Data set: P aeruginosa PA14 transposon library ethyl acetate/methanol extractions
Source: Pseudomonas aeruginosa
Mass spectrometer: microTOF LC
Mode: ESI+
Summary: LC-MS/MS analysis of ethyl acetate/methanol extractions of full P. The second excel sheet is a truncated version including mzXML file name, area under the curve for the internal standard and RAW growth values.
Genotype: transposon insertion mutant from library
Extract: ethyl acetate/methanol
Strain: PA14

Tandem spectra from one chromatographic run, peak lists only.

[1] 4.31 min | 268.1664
Large (25-100%)	159.066,184.076,185.082
Medium (5-25%)	168.081,172.075,186.090,198.091
Small (0-5%)	158.058,160.073,167.070,169.085,173.081,176.074,183.066,199.099,200.106,212.105,214.124

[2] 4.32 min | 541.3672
Large (25-100%)	270.184,272.199
Medium (5-25%)	271.187,273.204
Small (0-5%)	159.068,185.083,186.095,195.150,240.933,274.172,290.927,306.704,311.883,315.790,383.805,420.167,512.815,537.248

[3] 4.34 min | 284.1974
Large (25-100%)	159.068,162.055,172.077,184.072,198.091,284.200
Medium (5-25%)	158.060,160.074,173.085,174.055,175.061,183.070,186.053,188.067,199.100,202.089,226.122,240.135

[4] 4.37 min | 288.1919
Large (25-100%)	159.067,175.063,286.178,288.194
Medium (5-25%)	116.050,158.055,162.054,172.077,184.078,186.081,188.067,198.087
Small (0-5%)	142.056,146.055,170.090,176.064,187.058,189.080

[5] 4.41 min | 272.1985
Large (25-100%)	159.068,172.075,184.075,185.082,270.186
Medium (5-25%)	160.070,168.081,173.080,186.089,198.091
Small (0-5%)	130.064,158.059,169.086,175.062,183.065,187.094,188.073,199.096

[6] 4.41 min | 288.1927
Large (25-100%)	288.196
Medium (5-25%)	146.055,159.065,175.062,176.070,188.066,286.184
Small (0-5%)	131.064,160.070,162.057,172.073,177.068,186.061,189.071,200.069,214.120,226.052,226.119

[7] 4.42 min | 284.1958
Large (25-100%)	159.065,172.076,184.075,186.050,284.199
Medium (5-25%)	120.046,158.057,160.069,174.053,175.066,176.085,185.079,198.089,200.098,203.173,239.136,244.937,256.217

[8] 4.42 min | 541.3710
Large (25-100%)	270.185,272.202
Medium (5-25%)	271.189,273.203
Small (0-5%)	186.086,249.004,259.102,268.189,277.846,284.204,319.152,324.182,377.983,418.888,493.174

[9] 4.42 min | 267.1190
Large (25-100%)	184.075,185.082
Medium (5-25%)	159.068,168.079,172.075,186.090,198.092
Small (0-5%)	158.061,160.075,170.061,171.064,173.080,180.075,199.097,212.102,226.112,252.174

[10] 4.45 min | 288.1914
Large (25-100%)	159.068,172.075,175.063,288.195
Medium (5-25%)	160.067,162.054,176.065,186.061,188.068,286.184
Small (0-5%)	130.073,144.077,146.067,173.079,174.067,216.008,251.929,285.204

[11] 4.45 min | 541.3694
Large (25-100%)	270.185,272.201
Medium (5-25%)	271.189,273.204
Small (0-5%)	185.075

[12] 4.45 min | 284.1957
Large (25-100%)	159.070,160.075,172.077,175.063,186.057,188.075,198.089
Medium (5-25%)	104.052,146.055,156.100,161.073,162.049,176.064,176.890,184.071,185.079,200.100,216.130

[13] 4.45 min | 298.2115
Large (25-100%)	159.069,172.078,296.201
Medium (5-25%)	131.071,154.068,158.065,160.075,161.072,173.081,183.068,184.074,198.099,200.105,210.082,214.913,216.111,224.102,228.108

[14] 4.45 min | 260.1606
Large (25-100%)	146.056,175.062,186.060,188.068
Medium (5-25%)	118.064,159.060,168.920,172.082,176.071,189.086,200.069,202.081,204.001,255.106,258.149

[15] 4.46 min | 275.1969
Large (25-100%)	159.067,272.201,273.206
Medium (5-25%)	160.071,172.076,173.080
Small (0-5%)	158.063,161.075,174.082,186.086,187.096

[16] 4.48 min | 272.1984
Large (25-100%)	159.068,272.202
Medium (5-25%)	172.075,184.075,185.082,270.186
Small (0-5%)	130.066,145.051,160.072,161.071,168.079,173.082,175.063,186.088,187.091,198.092,214.126

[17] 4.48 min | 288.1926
Large (25-100%)	159.066,288.197
Medium (5-25%)	162.056,172.076,175.061,186.088,270.185
Small (0-5%)	146.062,158.063,160.070,173.080,187.093,188.067,189.072,198.092,214.122,271.193,286.196

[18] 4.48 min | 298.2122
Large (25-100%)	159.067,172.074,173.080
Medium (5-25%)	145.050,158.059,160.073,184.073,185.081,197.078,210.091,213.900,296.199
Small (0-5%)	92.065,117.048,130.063,170.057,174.087,217.914

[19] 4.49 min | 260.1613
Large (25-100%)	175.066,260.163
Medium (5-25%)	147.063,186.051,189.072,258.190
Small (0-5%)	101.943,118.064,128.060,146.062,159.069,172.083,174.053,176.070,187.061,194.021,200.074,241.111

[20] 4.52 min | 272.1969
Large (25-100%)	159.067,172.075,184.076,270.187
Medium (5-25%)	160.071,168.081,173.079,185.082,186.090
Small (0-5%)	146.057,158.065,169.083,175.060,183.064,187.093,188.069,198.088,199.098

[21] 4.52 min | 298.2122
Large (25-100%)	159.067,172.075,296.204
Medium (5-25%)	130.065,158.060,160.076,173.083,184.077,186.093,196.075,198.091,199.094,210.090,211.095
Small (0-5%)	183.073,224.111,225.109,259.996

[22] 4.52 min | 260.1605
Large (25-100%)	175.061,260.163
Medium (5-25%)	146.060,147.067,188.076
Small (0-5%)	118.064,119.070,145.096,158.065,159.065,176.060,186.063,187.052,201.080,215.100,243.075,252.942,258.171

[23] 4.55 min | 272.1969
Large (25-100%)	159.067,172.074,184.074,270.185,272.200
Medium (5-25%)	160.074,173.083,185.078,186.086
Small (0-5%)	146.057,156.081,168.076,169.079,175.058,183.064,187.089,188.071,198.085

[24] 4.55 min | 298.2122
Large (25-100%)	159.066,172.077,296.202,298.216
Medium (5-25%)	160.073,173.081,183.066,184.081,185.087,186.086,196.074,198.089,210.094,212.111,224.104
Small (0-5%)	71.041,158.037,211.093

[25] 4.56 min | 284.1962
Large (25-100%)	172.072,175.060,184.077,185.080,186.054,284.198
Medium (5-25%)	146.057,152.986,159.068,160.071,173.079,174.056,176.085,188.075,189.080,198.081,199.099,214.088

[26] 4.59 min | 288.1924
Large (25-100%)	175.062,186.054
Medium (5-25%)	146.059,147.066,159.066,172.075,174.053,176.067,188.068,189.078,202.083,286.192
Small (0-5%)	101.950,119.071,133.056,148.070,200.096,201.071

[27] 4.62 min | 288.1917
Large (25-100%)	175.063,288.195
Medium (5-25%)	146.059,176.068,186.057,188.070,286.190
Small (0-5%)	130.060,147.064,159.065,162.051,172.073,174.049,177.075,187.069,189.078,201.087,202.085

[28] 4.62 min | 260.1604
Large (25-100%)	146.060,147.067,175.065
Medium (5-25%)	150.067,186.060,188.074,189.072,202.067,258.149

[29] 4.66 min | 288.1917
Large (25-100%)	175.062,288.196
Medium (5-25%)	146.058,147.068,176.070,186.053,188.070,189.078,286.190
Small (0-5%)	148.065,159.072,162.053,163.057,172.079,174.055,184.079,187.055,202.088

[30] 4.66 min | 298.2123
Large (25-100%)	159.066,172.074,298.217
Medium (5-25%)	160.070,173.083,184.077,186.090,198.089,296.198
Small (0-5%)	145.052,158.058,185.075,187.092,196.074,199.098,200.102,210.096,211.094

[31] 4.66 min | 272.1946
Large (25-100%)	159.066,172.075,184.075,185.079,270.185
Medium (5-25%)	118.064,160.075,168.089,173.071,175.065,186.082,199.097,228.147

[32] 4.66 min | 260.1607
Large (25-100%)	175.061,260.164
Medium (5-25%)	147.066,159.065,161.061,168.076,176.069,186.053,188.069,209.943
Small (0-5%)	92.059,119.067,130.066,146.057,189.069,198.926,202.085,236.943

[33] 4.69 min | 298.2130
Large (25-100%)	159.067,172.076
Medium (5-25%)	160.070,173.082,184.076,186.091,198.089,210.093,296.200
Small (0-5%)	145.054,146.057,158.058,161.077,183.068,185.078,199.098,200.115,211.095

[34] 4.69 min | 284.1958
Large (25-100%)	175.062,184.073,186.055,188.070,202.094
Medium (5-25%)	146.062,147.070,159.066,167.069,168.082,172.073,173.075,174.052,185.081,198.090,200.078,201.080,214.083

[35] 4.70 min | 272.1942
Large (25-100%)	159.066,270.189,272.198
Medium (5-25%)	168.082,170.082,170.956,172.079,175.068,184.073,185.084,186.083,188.074,198.091,201.080
Small (0-5%)	173.079,174.087,189.072,205.040

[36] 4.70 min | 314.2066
Large (25-100%)	159.065,172.076,314.208
Medium (5-25%)	146.060,158.057,160.073,162.054,173.081,174.045,175.067,184.073,186.095,188.065,199.097,227.122,270.187,296.198,312.228

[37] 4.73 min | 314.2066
Large (25-100%)	159.066,162.054,172.074,175.062,176.071,184.072,185.079,186.086,188.068,196.080,268.168,312.234
Medium (5-25%)	143.076,160.078,174.065,197.082,198.096,216.095

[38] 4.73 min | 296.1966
Large (25-100%)	159.067,172.074,210.092,296.200
Medium (5-25%)	145.049,158.062,160.077,167.069,173.077,183.067,184.074,185.078,196.075,197.082,198.087,211.098,212.104,224.104

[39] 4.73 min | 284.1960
Large (25-100%)	159.065,172.074,175.059,184.074,186.055,188.073
Medium (5-25%)	146.059,147.073,168.088,173.079,174.057,185.082,187.061,198.093,199.096,200.072,201.075,202.087

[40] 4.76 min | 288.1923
Large (25-100%)	175.061,288.197
Medium (5-25%)	147.066,176.065,186.054,188.069,286.182
Small (0-5%)	146.060,159.059,162.052,172.076,174.052,187.057,189.074,200.075,201.074,202.089,203.082

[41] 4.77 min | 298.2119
Large (25-100%)	159.067,172.075,184.076,298.216
Medium (5-25%)	104.045,145.050,158.056,160.069,173.078,183.075,185.078,186.092,198.090,210.089,211.095,265.014,296.197
Small (0-5%)	225.133

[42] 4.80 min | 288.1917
Large (25-100%)	175.062,288.195
Medium (5-25%)	147.067,186.054,188.071,286.181
Small (0-5%)	146.059,157.049,174.056,176.066,177.071,187.058,189.079,200.075,201.078,202.087,205.762,258.938

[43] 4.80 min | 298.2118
Large (25-100%)	159.070,172.074,184.075,185.081,186.085,296.205
Medium (5-25%)	146.065,160.067,168.081,174.058,175.062,188.093,199.087,204.921,210.087,211.108,222.159,240.142

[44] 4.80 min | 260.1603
Large (25-100%)	175.061,260.162
Medium (5-25%)	128.075,146.060,147.068,173.079,176.060,183.072,187.061,188.074,252.942,258.150
Small (0-5%)	171.030,177.068,189.080,190.973,240.152

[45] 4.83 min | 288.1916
Large (25-100%)	175.063,186.054,286.181,288.196
Medium (5-25%)	147.066,188.070
Small (0-5%)	130.074,146.056,174.054,176.066,176.899,187.059,189.079,198.094,201.079,202.087,210.091,214.096

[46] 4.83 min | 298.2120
Large (25-100%)	159.068,172.075,184.075,185.082
Medium (5-25%)	160.074,168.082,173.082,186.088,198.092,199.097,210.089,296.200
Small (0-5%)	170.040,175.064,187.088,207.081,226.120,256.166

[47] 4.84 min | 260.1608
Large (25-100%)	260.161
Medium (5-25%)	131.006,146.065,147.061,159.061,161.109,175.063,176.061,186.052,188.072,192.064,201.090,247.127,258.142
Small (0-5%)	174.087

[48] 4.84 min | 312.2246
Large (25-100%)	146.057,159.069,172.075,186.065,188.074,189.077,310.218
Medium (5-25%)	68.983,158.081,162.052,174.057,175.061,184.076,211.096,214.101,226.082,245.097,296.335

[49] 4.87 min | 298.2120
Large (25-100%)	159.067,172.075,184.076,185.082
Medium (5-25%)	160.072,168.084,173.076,174.053,183.072,186.091,198.093,199.097,210.089,296.207
Small (0-5%)	196.077,209.076,257.003,266.126

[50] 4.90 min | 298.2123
Large (25-100%)	159.068,172.076,184.076,185.085
Medium (5-25%)	160.072,168.079,173.080,186.088,187.093,198.092,199.096
Small (0-5%)	120.046,146.065,162.060,200.105,213.104,228.127,296.202

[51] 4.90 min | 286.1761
Large (25-100%)	175.063,186.055
Medium (5-25%)	146.060,147.062,174.055,187.056,188.069,189.075,200.067,201.082,202.084
Small (0-5%)	121.047,137.042,159.063,176.071,196.068,215.111,228.108

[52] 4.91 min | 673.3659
Large (25-100%)	211.127,315.101,381.256,503.237,527.317
Medium (5-25%)	85.031,160.002,169.046,182.996,245.034,316.106,331.140,333.118,357.179,382.267,391.090,391.167,528.316

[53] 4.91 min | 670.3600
Large (25-100%)	211.130,315.104,381.258,391.164,409.167,503.245,527.320,537.218
Medium (5-25%)	85.026,129.050,203.024,219.016,245.034,305.120,329.134,519.204,538.222,561.295

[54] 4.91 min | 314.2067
Large (25-100%)	159.066,312.225,314.211
Medium (5-25%)	86.092,129.058,146.061,160.077,162.052,172.075,175.061,176.064,177.046,186.060,202.083,212.097,228.103,263.119,269.914

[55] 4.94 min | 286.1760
Large (25-100%)	175.062,186.055,286.180
Medium (5-25%)	146.058,147.066,176.070,187.062,188.071,200.075,201.080,202.084
Small (0-5%)	119.064,132.044,148.075,159.069,174.053,214.092,215.091

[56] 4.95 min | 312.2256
Large (25-100%)	159.069,172.073,184.075,196.076,310.215
Medium (5-25%)	146.057,160.073,164.076,168.084,175.059,185.074,186.086,198.086,199.094,208.266,209.083,210.089,245.106

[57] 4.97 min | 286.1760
Large (25-100%)	175.061,186.055,286.180
Medium (5-25%)	146.059,174.052,187.060,188.069,189.076,200.071,202.082,214.083
Small (0-5%)	147.069,176.073,185.010,185.087,198.082,201.081,229.101

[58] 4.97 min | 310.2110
Large (25-100%)	120.935,135.116,156.076,159.064,172.073,183.067,184.074,186.083,210.088,218.159,224.102,245.107
Medium (5-25%)	185.079,197.082,198.108,214.111,256.182,293.183

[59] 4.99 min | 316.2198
Large (25-100%)	175.062,188.071,314.211
Medium (5-25%)	146.065,161.085,174.053,184.074,186.095,189.082,200.060,207.033,213.114,214.083,220.926,227.089,241.270,245.107,288.898

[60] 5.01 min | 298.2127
Large (25-100%)	159.068,184.076,185.082
Medium (5-25%)	160.071,168.079,172.073,173.078,186.088,198.092
Small (0-5%)	146.057,158.061,170.061,183.067,187.101,188.099,199.099,200.104,214.119

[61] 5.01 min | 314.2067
Large (25-100%)	146.055,175.061,314.210
Medium (5-25%)	159.061,188.071,189.076,201.080,209.089,229.738,245.105,312.227
Small (0-5%)	147.068,172.066,203.083,221.083,227.106,253.115,269.224

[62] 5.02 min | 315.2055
Large (25-100%)	159.069,175.063,176.071,186.054,188.075
Medium (5-25%)	146.064,147.061,160.074,174.056,189.078,193.090,202.088,209.079,214.092,230.115,245.103,246.956,254.160

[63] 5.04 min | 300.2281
Large (25-100%)	159.067,300.232
Medium (5-25%)	172.075,184.076,298.218
Small (0-5%)	130.063,160.069,173.080,174.087,185.080,186.089,192.957,198.089,227.098,228.137,229.139

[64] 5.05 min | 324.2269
Large (25-100%)	159.065,172.072,173.081,183.068,184.079,185.073,198.090
Medium (5-25%)	151.037,168.076,186.087,194.865,200.105,212.107,214.117,221.097,228.137,235.092,322.212

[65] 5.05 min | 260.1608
Large (25-100%)	175.059
Medium (5-25%)	118.925,147.064,162.061,186.058,188.072,188.984,189.072,228.021,252.081,258.149,258.313

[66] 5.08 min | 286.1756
Large (25-100%)	175.062,186.055
Medium (5-25%)	146.058,176.074,187.054,188.069,192.063,198.090,200.061,201.074,202.083
Small (0-5%)	81.070,147.059,162.049,171.081,184.113,193.054,244.160

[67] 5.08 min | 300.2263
Large (25-100%)	159.064,298.216
Medium (5-25%)	160.067,168.081,172.071,173.094,175.059,178.999,184.076,185.081,186.083,186.225,190.090,198.090,199.087,298.373
Small (0-5%)	161.012,274.890

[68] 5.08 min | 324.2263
Large (25-100%)	159.067,172.075,324.230
Medium (5-25%)	93.052,160.073,173.090,184.077,185.084,186.085,190.019,196.077,198.091,199.099,207.016,207.117,212.110,226.110,254.140

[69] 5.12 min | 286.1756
Large (25-100%)	175.062,186.054,286.179
Medium (5-25%)	146.063,174.053,176.074,188.069,189.083,202.087,284.334
Small (0-5%)	147.064,160.075,187.060,192.064,200.107,201.073,204.156,255.779

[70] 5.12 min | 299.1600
Large (25-100%)	159.063,160.067,168.076,170.087,172.074,184.072,185.081,186.095,198.094,287.124
Medium (5-25%)	155.138,173.083,187.027,212.956,227.108,251.101,255.188,270.197

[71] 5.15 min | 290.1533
Large (25-100%)	175.063,288.195
Medium (5-25%)	123.005,146.062,147.070,148.075,159.061,171.064,174.904,176.071,186.058,187.053,188.072,221.107,245.106,251.162,263.120
Small (0-5%)	219.017

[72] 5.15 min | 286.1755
Large (25-100%)	175.062,186.057,187.064,188.068
Medium (5-25%)	130.067,142.064,146.059,147.066,158.056,171.064,174.051,176.070,189.069,194.012,199.076,200.067,202.091,204.904

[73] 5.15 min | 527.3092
Large (25-100%)	211.131,357.193,381.260,382.263
Medium (5-25%)	169.045,208.027,209.123,236.071,245.102,305.134,311.131,316.234,328.143,339.196,346.854,391.172,416.258,463.060

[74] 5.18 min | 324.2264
Large (25-100%)	159.067,172.075,184.073,185.079,198.092
Medium (5-25%)	144.085,145.048,160.077,170.057,173.082,183.069,186.090,188.101,199.096,210.088,212.109,224.107,228.195
